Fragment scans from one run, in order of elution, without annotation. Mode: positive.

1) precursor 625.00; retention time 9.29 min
• 84.9602 — 17
• 88.0764 — 6
• 98.9626 — 7
• 100.0763 — 9
• 158.1543 — 78
• 159.1573 — 8
• 201.0473 — 21
• 240.2334 — 27
• 251.1428 — 7
• 264.2339 — 14
• 276.2326 — 12
• 279.0938 — 24
• 295.1315 — 7
• 301.0760 — 7
• 313.2360 — 18
• 319.2256 — 15
• 321.2405 — 6
• 343.2258 — 9
• 351.1310 — 42
• 352.1347 — 7
• 357.1476 — 100
• 358.1511 — 18
• 358.3683 — 20
• 359.1486 — 6
• 376.1789 — 10
• 392.1578 — 19
• 410.1306 — 11
• 415.2096 — 64
• 416.2130 — 13
• 439.2343 — 6
• 465.0907 — 8
• 523.2526 — 12
• 525.2672 — 7
• 529.2416 — 14
• 603.3724 — 6
• 611.3047 — 12

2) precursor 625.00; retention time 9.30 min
• 84.9599 — 16
• 98.9616 — 7
• 100.0758 — 8
• 158.1542 — 49
• 201.0466 — 19
• 240.2325 — 15
• 251.1435 — 6
• 264.2330 — 14
• 276.2323 — 11
• 279.0936 — 19
• 295.1293 — 6
• 301.0755 — 5
• 313.2349 — 20
• 319.2246 — 14
• 321.2395 — 5
• 343.2263 — 8
• 351.1301 — 40
• 352.1342 — 8
• 357.1473 — 100
• 358.1508 — 18
• 358.3674 — 33
• 359.1486 — 6
• 359.3720 — 7
• 373.1230 — 5
• 376.1796 — 9
• 392.1567 — 19
• 410.1305 — 10
• 415.2094 — 48
• 416.2127 — 11
• 439.2325 — 6
• 457.2207 — 8
• 465.0902 — 8
• 523.2511 — 9
• 525.2687 — 6
• 529.2408 — 10
• 611.3044 — 9

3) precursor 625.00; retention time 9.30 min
• 84.9601 — 15
• 98.9615 — 7
• 100.0764 — 9
• 158.1537 — 25
• 201.0466 — 20
• 240.2328 — 9
• 251.1441 — 5
• 264.2325 — 14
• 276.2327 — 10
• 279.0940 — 23
• 295.1318 — 6
• 301.0758 — 7
• 313.2351 — 19
• 319.2252 — 13
• 324.3266 — 9
• 343.2245 — 7
• 351.1304 — 43
• 352.1331 — 6
• 357.1475 — 100
• 358.1505 — 17
• 358.3674 — 43
• 359.3715 — 8
• 376.1795 — 12
• 377.1824 — 5
• 392.1560 — 19
• 410.1307 — 12
• 415.2096 — 43
• 416.2112 — 9
• 439.2318 — 7
• 457.2207 — 15
• 465.0904 — 7
• 468.2732 — 6
• 523.2518 — 9
• 525.2710 — 7
• 529.2410 — 8
• 611.3019 — 9

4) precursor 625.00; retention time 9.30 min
• 84.9601 — 16
• 98.9609 — 5
• 100.0759 — 8
• 158.1541 — 12
• 201.0470 — 20
• 235.1683 — 5
• 264.2327 — 16
• 276.2329 — 10
• 279.0938 — 20
• 295.1305 — 5
• 313.2356 — 18
• 319.2248 — 12
• 324.3264 — 12
• 343.2236 — 8
• 351.1302 — 41
• 352.1333 — 7
• 357.1471 — 100
• 358.1508 — 17
• 358.3677 — 46
• 359.1503 — 6
• 359.3707 — 9
• 376.1810 — 10
• 377.1841 — 5
• 392.1569 — 19
• 410.1299 — 10
• 415.2096 — 39
• 416.2127 — 8
• 439.2304 — 5
• 457.2197 — 20
• 468.2730 — 7
• 501.2459 — 6
• 523.2502 — 8
• 525.2659 — 6
• 529.2397 — 7
• 603.3729 — 5
• 611.3020 — 9

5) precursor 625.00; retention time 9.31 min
• 84.9596 — 14
• 98.9624 — 5
• 100.0760 — 8
• 201.0467 — 20
• 235.1698 — 15
• 262.1447 — 12
• 264.2324 — 15
• 276.2323 — 12
• 277.1789 — 5
• 279.0938 — 20
• 301.0770 — 6
• 313.2354 — 13
• 319.2249 — 14
• 324.3271 — 12
• 343.2245 — 8
• 351.1302 — 37
• 352.1358 — 6
• 357.1472 — 100
• 358.1513 — 15
• 358.3675 — 37
• 359.3725 — 8
• 376.1813 — 10
• 377.1838 — 6
• 392.1564 — 19
• 410.1292 — 10
• 415.2094 — 36
• 416.2127 — 8
• 439.2343 — 5
• 457.2198 — 27
• 458.2242 — 5
• 468.2734 — 7
• 501.2479 — 6
• 523.2518 — 8
• 525.2675 — 6
• 529.2435 — 5
• 611.3022 — 9

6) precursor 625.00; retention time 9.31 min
• 84.9602 — 15
• 98.9625 — 8
• 100.0760 — 9
• 179.1065 — 10
• 201.0466 — 20
• 235.1695 — 36
• 262.1445 — 30
• 263.1457 — 6
• 264.2328 — 15
• 276.2326 — 11
• 277.1790 — 10
• 279.0938 — 23
• 313.2354 — 16
• 319.2235 — 12
• 324.3264 — 13
• 343.2265 — 9
• 351.1306 — 43
• 352.1336 — 6
• 357.1473 — 100
• 358.1512 — 17
• 358.3676 — 29
• 359.3714 — 7
• 376.1797 — 9
• 377.1850 — 8
• 392.1571 — 18
• 410.1306 — 10
• 415.2095 — 40
• 416.2122 — 9
• 439.2327 — 6
• 457.2200 — 32
• 458.2249 — 8
• 468.2724 — 6
• 501.2452 — 6
• 523.2509 — 8
• 525.2682 — 7
• 611.3059 — 14

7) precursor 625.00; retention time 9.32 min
• 84.9599 — 17
• 91.0543 — 7
• 98.9619 — 7
• 100.0761 — 8
• 105.0709 — 7
• 179.1068 — 20
• 201.0465 — 20
• 235.1696 — 73
• 236.1726 — 11
• 246.1120 — 10
• 247.1198 — 9
• 262.1442 — 53
• 263.1474 — 9
• 264.2327 — 18
• 276.2329 — 13
• 277.1798 — 21
• 279.0936 — 22
• 313.2346 — 15
• 319.2244 — 15
• 324.3269 — 11
• 343.2243 — 9
• 351.1304 — 42
• 352.1346 — 8
• 357.1473 — 100
• 358.1499 — 16
• 358.3670 — 19
• 376.1793 — 10
• 377.1833 — 10
• 392.1564 — 17
• 410.1297 — 11
• 415.2082 — 37
• 416.2134 — 9
• 457.2197 — 33
• 501.2474 — 8
• 523.2533 — 9
• 611.3024 — 13

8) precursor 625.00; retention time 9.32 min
• 84.9599 — 14
• 91.0546 — 7
• 98.9622 — 6
• 100.0760 — 7
• 161.0959 — 8
• 179.1063 — 28
• 201.0474 — 18
• 235.1695 — 100
• 236.1726 — 16
• 246.1123 — 14
• 247.1190 — 14
• 259.0645 — 7
• 262.1441 — 75
• 263.1483 — 14
• 264.2319 — 14
• 276.2329 — 9
• 277.1800 — 29
• 278.1830 — 6
• 279.0938 — 17
• 313.2348 — 17
• 319.2246 — 12
• 324.3265 — 7
• 351.1301 — 34
• 355.1521 — 8
• 357.1470 — 82
• 358.1507 — 13
• 358.3679 — 8
• 376.1802 — 8
• 377.1859 — 12
• 392.1560 — 14
• 410.1290 — 7
• 415.2090 — 26
• 416.2144 — 6
• 457.2190 — 24
• 523.2517 — 6
• 611.3044 — 13

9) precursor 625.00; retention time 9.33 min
• 84.9602 — 11
• 91.0547 — 5
• 100.0763 — 5
• 105.0701 — 6
• 115.0541 — 5
• 121.0649 — 5
• 161.0969 — 9
• 179.1066 — 29
• 201.0469 — 12
• 219.1373 — 5
• 235.1697 — 100
• 236.1730 — 16
• 246.1127 — 15
• 247.1199 — 13
• 259.0646 — 7
• 262.1440 — 73
• 263.1476 — 13
• 264.2328 — 9
• 276.2328 — 8
• 277.1804 — 29
• 278.1835 — 5
• 279.0945 — 12
• 313.2354 — 16
• 319.2250 — 10
• 324.3271 — 4
• 351.1299 — 24
• 355.1542 — 7
• 357.1470 — 56
• 358.1501 — 9
• 376.1793 — 5
• 377.1846 — 10
• 392.1570 — 10
• 410.1311 — 5
• 415.2107 — 14
• 457.2199 — 13
• 611.3044 — 9

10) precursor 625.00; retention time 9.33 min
• 84.9602 — 9
• 105.0702 — 5
• 115.0544 — 4
• 121.0654 — 4
• 146.0716 — 4
• 161.0965 — 9
• 179.1065 — 28
• 201.0468 — 11
• 203.1077 — 5
• 203.1321 — 5
• 219.1386 — 5
• 235.1697 — 100
• 236.1729 — 16
• 246.1131 — 15
• 247.1201 — 13
• 259.0646 — 6
• 262.1443 — 76
• 263.1478 — 13
• 264.2329 — 8
• 276.2343 — 6
• 277.1801 — 28
• 278.1837 — 5
• 279.0937 — 11
• 313.2347 — 13
• 319.2247 — 8
• 324.3278 — 5
• 351.1307 — 21
• 355.1526 — 7
• 357.1470 — 46
• 358.1512 — 7
• 376.1798 — 4
• 377.1854 — 12
• 392.1569 — 8
• 415.2091 — 8
• 457.2201 — 8
• 611.3043 — 9

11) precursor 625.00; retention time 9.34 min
• 84.9600 — 9
• 91.0545 — 4
• 105.0709 — 5
• 115.0545 — 4
• 121.0652 — 4
• 146.0718 — 4
• 161.0964 — 9
• 179.1066 — 27
• 201.0462 — 10
• 203.1066 — 4
• 235.1698 — 100
• 236.1727 — 16
• 246.1126 — 15
• 247.1197 — 13
• 259.0650 — 7
• 262.1445 — 74
• 263.1475 — 12
• 264.2320 — 7
• 276.2321 — 6
• 277.1799 — 28
• 278.1845 — 5
• 279.0939 — 12
• 313.2356 — 14
• 319.2250 — 9
• 324.3265 — 6
• 326.3783 — 7
• 351.1302 — 18
• 355.1529 — 6
• 357.1473 — 43
• 358.1501 — 7
• 377.1853 — 12
• 392.1570 — 6
• 410.1302 — 4
• 415.2093 — 5
• 457.2205 — 5
• 611.3045 — 10

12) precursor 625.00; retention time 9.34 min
• 84.9601 — 9
• 100.0765 — 5
• 105.0705 — 5
• 121.0652 — 5
• 146.0728 — 5
• 161.0961 — 10
• 179.1066 — 27
• 201.0462 — 10
• 203.1076 — 5
• 235.1698 — 100
• 236.1726 — 15
• 246.1131 — 15
• 247.1198 — 13
• 259.0639 — 6
• 262.1443 — 75
• 263.1474 — 13
• 264.2326 — 8
• 276.2336 — 6
• 277.1797 — 28
• 278.1830 — 5
• 279.0938 — 13
• 313.2357 — 16
• 319.2256 — 8
• 324.3268 — 7
• 326.3783 — 20
• 351.1307 — 21
• 355.1525 — 8
• 357.1472 — 46
• 358.1510 — 7
• 365.1367 — 7
• 376.1793 — 5
• 377.1853 — 12
• 392.1565 — 7
• 415.2101 — 5
• 445.3130 — 4
• 611.3050 — 14

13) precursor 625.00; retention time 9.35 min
• 84.9599 — 11
• 98.9612 — 5
• 100.0763 — 5
• 105.0698 — 6
• 161.0959 — 8
• 179.1068 — 29
• 201.0464 — 13
• 235.1694 — 100
• 236.1729 — 15
• 246.1128 — 13
• 247.1193 — 13
• 259.0653 — 7
• 262.1443 — 77
• 263.1480 — 13
• 264.2328 — 11
• 276.2319 — 8
• 277.1797 — 30
• 278.1847 — 6
• 279.0941 — 14
• 313.2352 — 16
• 319.2251 — 11
• 324.3264 — 12
• 326.3788 — 42
• 327.3818 — 9
• 351.1301 — 25
• 355.1527 — 8
• 357.1472 — 58
• 358.1503 — 10
• 365.1363 — 12
• 376.1805 — 5
• 377.1852 — 13
• 392.1572 — 9
• 410.1309 — 5
• 445.3145 — 5
• 611.3035 — 18
• 612.3064 — 5

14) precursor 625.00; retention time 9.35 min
• 84.9599 — 16
• 91.0545 — 7
• 98.9618 — 7
• 100.0758 — 9
• 161.0966 — 11
• 179.1069 — 29
• 201.0466 — 23
• 235.1694 — 100
• 236.1725 — 15
• 246.1131 — 15
• 247.1197 — 14
• 262.1443 — 82
• 263.1481 — 13
• 264.2331 — 15
• 276.2331 — 13
• 277.1799 — 31
• 279.0937 — 24
• 313.2351 — 17
• 319.2239 — 17
• 324.3266 — 23
• 326.3784 — 80
• 327.3813 — 18
• 343.2260 — 8
• 351.1302 — 39
• 355.1521 — 12
• 357.1472 — 87
• 357.2596 — 12
• 358.1507 — 15
• 365.1361 — 24
• 377.1847 — 14
• 392.1566 — 11
• 410.1306 — 7
• 415.2090 — 7
• 445.3148 — 7
• 611.3022 — 31
• 612.3100 — 9

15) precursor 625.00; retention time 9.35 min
• 84.9601 — 20
• 98.9620 — 9
• 100.0761 — 11
• 179.1068 — 20
• 201.0469 — 24
• 235.1697 — 72
• 236.1736 — 11
• 246.1142 — 11
• 247.1213 — 10
• 262.1447 — 59
• 263.1489 — 9
• 264.2330 — 18
• 270.3162 — 10
• 276.2336 — 15
• 277.1800 — 22
• 279.0947 — 30
• 301.0765 — 9
• 313.2348 — 16
• 319.2240 — 21
• 324.3266 — 42
• 325.3307 — 8
• 326.3788 — 95
• 327.3826 — 18
• 351.1307 — 46
• 355.1534 — 11
• 357.1476 — 100
• 357.2606 — 23
• 358.1505 — 15
• 365.1369 — 34
• 369.3849 — 13
• 377.1859 — 11
• 392.1579 — 14
• 415.2104 — 12
• 445.3121 — 8
• 611.3050 — 42
• 612.3085 — 11

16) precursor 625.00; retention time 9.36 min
• 84.9598 — 21
• 91.0550 — 7
• 95.0864 — 8
• 98.9623 — 9
• 100.0759 — 12
• 179.1068 — 10
• 201.0469 — 27
• 235.1695 — 34
• 262.1453 — 28
• 264.2330 — 16
• 270.3158 — 17
• 276.2327 — 19
• 277.1790 — 12
• 279.0941 — 30
• 301.0763 — 8
• 313.2349 — 11
• 319.2249 — 22
• 321.2392 — 9
• 324.3263 — 60
• 325.3294 — 11
• 326.3786 — 66
• 327.3820 — 15
• 343.2275 — 8
• 351.1308 — 46
• 352.1334 — 7
• 357.1477 — 100
• 357.2601 — 31
• 358.1508 — 16
• 365.1359 — 36
• 369.3848 — 22
• 377.1838 — 8
• 392.1584 — 13
• 415.2097 — 16
• 445.3136 — 9
• 611.3038 — 42
• 612.3081 — 12

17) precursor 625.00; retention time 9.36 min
• 84.9599 — 21
• 98.9617 — 9
• 100.0757 — 11
• 201.0467 — 27
• 235.1694 — 19
• 262.1458 — 14
• 264.2321 — 17
• 270.3164 — 25
• 276.2331 — 18
• 277.1796 — 7
• 279.0940 — 25
• 313.2358 — 8
• 319.2255 — 23
• 321.2414 — 9
• 324.3269 — 80
• 325.3299 — 15
• 326.3785 — 44
• 327.3833 — 8
• 343.2257 — 7
• 351.1300 — 50
• 352.1340 — 7
• 355.1536 — 7
• 357.1471 — 100
• 357.2609 — 42
• 358.1512 — 16
• 365.1362 — 48
• 366.1405 — 10
• 369.3849 — 34
• 370.3876 — 7
• 376.1796 — 8
• 392.1570 — 11
• 410.1305 — 8
• 415.2097 — 29
• 445.3130 — 8
• 611.3040 — 46
• 612.3092 — 12

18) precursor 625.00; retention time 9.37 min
• 84.9599 — 20
• 95.0859 — 6
• 98.9623 — 8
• 100.0762 — 11
• 201.0465 — 24
• 235.1693 — 7
• 264.2329 — 17
• 270.3158 — 25
• 276.2328 — 16
• 279.0938 — 27
• 296.2368 — 7
• 301.0764 — 8
• 319.2243 — 23
• 321.2406 — 8
• 324.3265 — 77
• 325.3299 — 15
• 326.3785 — 21
• 343.2248 — 8
• 351.1311 — 43
• 352.1348 — 6
• 357.1475 — 100
• 357.2603 — 39
• 358.1505 — 15
• 358.2649 — 7
• 359.1489 — 6
• 365.1362 — 64
• 366.1390 — 14
• 369.3837 — 32
• 370.3876 — 8
• 376.1800 — 6
• 392.1567 — 11
• 410.1300 — 7
• 415.2089 — 36
• 416.2135 — 8
• 611.3035 — 40
• 612.3093 — 10

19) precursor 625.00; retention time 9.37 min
• 84.9601 — 20
• 98.9623 — 7
• 100.0766 — 12
• 105.0345 — 6
• 201.0470 — 22
• 264.2332 — 18
• 270.3162 — 23
• 276.2328 — 16
• 279.0944 — 23
• 296.2379 — 7
• 301.0761 — 7
• 319.2261 — 23
• 321.2405 — 7
• 324.3264 — 76
• 325.3304 — 16
• 326.3787 — 11
• 343.2234 — 7
• 351.1307 — 43
• 352.1329 — 7
• 357.1476 — 100
• 357.2605 — 33
• 358.1519 — 16
• 358.2646 — 6
• 365.1366 — 92
• 366.1404 — 20
• 369.3848 — 33
• 370.3878 — 7
• 376.1804 — 7
• 392.1582 — 10
• 410.1305 — 7
• 415.2100 — 57
• 416.2124 — 11
• 433.1988 — 6
• 445.3143 — 6
• 611.3038 — 40
• 612.3085 — 11

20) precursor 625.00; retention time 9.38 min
• 84.9599 — 13
• 91.0553 — 5
• 95.0862 — 5
• 98.9624 — 7
• 100.0763 — 7
• 105.0342 — 4
• 201.0469 — 17
• 251.1431 — 6
• 264.2341 — 14
• 270.3169 — 14
• 276.2316 — 12
• 279.0937 — 18
• 296.2382 — 6
• 301.0760 — 5
• 319.2247 — 14
• 321.2403 — 5
• 324.3263 — 51
• 325.3301 — 10
• 343.2256 — 6
• 351.1307 — 35
• 352.1326 — 4
• 357.1471 — 74
• 357.2607 — 19
• 358.1505 — 11
• 359.1473 — 5
• 365.1364 — 100
• 366.1402 — 19
• 369.3840 — 21
• 376.1807 — 4
• 392.1574 — 8
• 410.1316 — 5
• 415.2095 — 54
• 416.2126 — 11
• 433.2002 — 6
• 611.3036 — 34
• 612.3076 — 10

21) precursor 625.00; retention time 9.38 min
• 77.0389 — 5
• 84.9600 — 11
• 98.9620 — 5
• 100.0759 — 6
• 105.0341 — 5
• 201.0469 — 15
• 251.1431 — 5
• 264.2322 — 11
• 270.3159 — 7
• 276.2325 — 10
• 279.0937 — 15
• 296.2384 — 4
• 301.0752 — 4
• 319.2245 — 12
• 321.2402 — 5
• 324.3265 — 35
• 325.3300 — 7
• 343.2256 — 6
• 351.1308 — 30
• 352.1326 — 4
• 357.1470 — 60
• 357.2604 — 13
• 358.1509 — 11
• 365.1364 — 100
• 366.1400 — 20
• 369.3850 — 14
• 392.1579 — 6
• 410.1300 — 4
• 415.2095 — 54
• 416.2130 — 12
• 433.1978 — 5
• 611.3035 — 31
• 612.3077 — 9

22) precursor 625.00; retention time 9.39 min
• 84.9598 — 10
• 98.9621 — 5
• 100.0759 — 5
• 105.0343 — 4
• 201.0471 — 14
• 251.1431 — 5
• 264.2328 — 9
• 270.3159 — 4
• 276.2328 — 9
• 279.0938 — 14
• 319.2237 — 10
• 321.2394 — 4
• 324.3260 — 24
• 325.3297 — 5
• 343.2258 — 4
• 351.1296 — 25
• 357.1470 — 52
• 357.2603 — 9
• 358.1499 — 8
• 365.1360 — 100
• 366.1395 — 20
• 369.3848 — 10
• 392.1578 — 6
• 415.2090 — 52
• 416.2121 — 10
• 433.1989 — 4
• 611.3034 — 29
• 612.3079 — 8

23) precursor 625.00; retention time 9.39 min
• 84.9601 — 9
• 100.0759 — 5
• 105.0345 — 5
• 201.0470 — 12
• 251.1433 — 5
• 264.2329 — 9
• 276.2337 — 9
• 279.0936 — 13
• 319.2249 — 10
• 321.2401 — 4
• 324.3262 — 16
• 343.2246 — 4
• 351.1303 — 24
• 357.1472 — 46
• 357.2610 — 8
• 358.1513 — 8
• 365.1363 — 100
• 366.1397 — 18
• 369.3845 — 7
• 392.1573 — 5
• 415.2097 — 47
• 416.2125 — 10
• 611.3043 — 28
• 612.3076 — 7

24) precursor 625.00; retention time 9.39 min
• 84.9600 — 10
• 98.9624 — 4
• 100.0763 — 5
• 105.0340 — 5
• 201.0469 — 12
• 251.1438 — 5
• 264.2327 — 10
• 276.2327 — 8
• 279.0933 — 14
• 319.2238 — 9
• 321.2403 — 4
• 324.3263 — 13
• 351.1305 — 20
• 357.1470 — 46
• 357.2599 — 10
• 358.1507 — 8
• 365.1357 — 100
• 366.1394 — 20
• 369.3848 — 5
• 392.1564 — 4
• 415.2092 — 44
• 416.2136 — 10
• 457.2188 — 5
• 611.3038 — 30
• 612.3079 — 9

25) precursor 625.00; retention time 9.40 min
• 84.9600 — 11
• 98.9624 — 5
• 100.0763 — 6
• 105.0338 — 4
• 201.0468 — 14
• 264.2325 — 10
• 276.2334 — 8
• 279.0943 — 14
• 301.0757 — 4
• 319.2232 — 9
• 324.3260 — 9
• 343.2247 — 4
• 351.1300 — 19
• 357.1470 — 42
• 357.2605 — 11
• 358.1512 — 7
• 365.1360 — 100
• 366.1393 — 19
• 392.1584 — 4
• 415.2091 — 36
• 416.2138 — 8
• 457.2186 — 7
• 611.3035 — 29
• 612.3084 — 8

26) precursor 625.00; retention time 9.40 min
• 84.9599 — 11
• 98.9620 — 5
• 100.0762 — 6
• 105.0339 — 5
• 201.0469 — 13
• 264.2323 — 10
• 276.2324 — 10
• 279.0941 — 15
• 290.2842 — 4
• 301.0771 — 4
• 319.2246 — 10
• 324.3269 — 8
• 343.2246 — 5
• 351.1305 — 19
• 357.1471 — 39
• 357.2600 — 11
• 358.1509 — 7
• 365.1360 — 100
• 366.1396 — 21
• 377.1946 — 5
• 394.3286 — 6
• 401.2879 — 8
• 415.2096 — 32
• 416.2117 — 7
• 451.2314 — 5
• 457.2198 — 11
• 501.2464 — 5
• 611.3043 — 28
• 612.3065 — 8

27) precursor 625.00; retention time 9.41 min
• 77.0391 — 4
• 84.9599 — 14
• 98.9615 — 6
• 100.0760 — 6
• 105.0332 — 4
• 124.0870 — 4
• 201.0472 — 17
• 264.0846 — 4
• 264.2325 — 12
• 276.2328 — 12
• 279.0938 — 17
• 290.2850 — 7
• 296.2561 — 6
• 301.0774 — 5
• 319.2260 — 12
• 321.2390 — 5
• 324.3270 — 8
• 343.2252 — 6
• 351.1306 — 18
• 357.1471 — 39
• 357.2597 — 15
• 358.1503 — 7
• 365.1359 — 100
• 366.1398 — 21
• 377.1889 — 4
• 394.3289 — 12
• 401.2871 — 14
• 415.2092 — 34
• 416.2112 — 7
• 451.2314 — 6
• 457.2193 — 18
• 458.2242 — 4
• 501.2462 — 5
• 611.3037 — 32
• 612.3061 — 9

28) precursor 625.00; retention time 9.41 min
• 84.9600 — 17
• 98.9623 — 7
• 100.0758 — 9
• 105.0344 — 5
• 124.0871 — 5
• 201.0471 — 22
• 264.0853 — 7
• 264.2330 — 16
• 276.2325 — 14
• 279.0942 — 21
• 290.2863 — 7
• 296.2577 — 10
• 301.0751 — 7
• 319.2245 — 16
• 321.2416 — 7
• 324.3262 — 6
• 343.2250 — 8
• 351.1310 — 18
• 357.1471 — 41
• 357.2606 — 14
• 358.1490 — 6
• 365.1360 — 100
• 366.1400 — 18
• 377.1832 — 5
• 392.1587 — 5
• 394.2006 — 5
• 394.3289 — 18
• 401.2875 — 28
• 415.2093 — 37
• 416.2122 — 8
• 451.2315 — 10
• 457.2200 — 27
• 458.2242 — 6
• 501.2478 — 7
• 611.3038 — 35
• 612.3074 — 10

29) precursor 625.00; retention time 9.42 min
• 84.9599 — 23
• 95.0864 — 8
• 98.9613 — 9
• 100.0761 — 11
• 124.0884 — 7
• 201.0468 — 23
• 264.0858 — 11
• 264.2320 — 20
• 276.2330 — 17
• 279.0938 — 26
• 290.2857 — 8
• 296.2575 — 21
• 301.0765 — 8
• 319.2243 — 18
• 321.2407 — 10
• 324.3281 — 9
• 343.2258 — 11
• 351.1310 — 21
• 357.1476 — 44
• 357.2603 — 13
• 358.1502 — 9
• 365.1362 — 100
• 366.1394 — 19
• 377.1889 — 15
• 394.1999 — 7
• 394.3287 — 31
• 401.2872 — 49
• 402.2915 — 8
• 415.2085 — 48
• 416.2135 — 10
• 438.1900 — 7
• 451.2302 — 13
• 457.2194 — 41
• 458.2225 — 9
• 611.3030 — 54
• 612.3088 — 15

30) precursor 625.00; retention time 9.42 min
• 84.9601 — 35
• 98.9616 — 16
• 100.0765 — 19
• 109.1022 — 11
• 124.0864 — 11
• 201.0471 — 40
• 264.0867 — 18
• 264.2327 — 31
• 276.2331 — 29
• 279.0942 — 46
• 296.2571 — 39
• 301.0752 — 16
• 311.1974 — 11
• 319.2253 — 27
• 321.2393 — 16
• 324.3278 — 10
• 343.2243 — 17
• 351.1310 — 26
• 357.1471 — 58
• 357.2593 — 14
• 365.1367 — 100
• 366.1399 — 21
• 377.1830 — 13
• 377.2016 — 11
• 394.2007 — 17
• 394.3299 — 42
• 401.2873 — 85
• 402.2914 — 17
• 415.2100 — 66
• 416.2110 — 17
• 438.1902 — 14
• 451.2324 — 20
• 457.2201 — 64
• 458.2223 — 14
• 611.3033 — 85
• 612.3068 — 25

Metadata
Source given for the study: cover crops
Study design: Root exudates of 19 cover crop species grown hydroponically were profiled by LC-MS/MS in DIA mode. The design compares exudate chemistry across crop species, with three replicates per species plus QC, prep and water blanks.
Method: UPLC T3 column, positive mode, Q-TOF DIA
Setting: hydroponic
Material: root exudate
Project: CoverCrop RootExudates LCMS/MS DIA
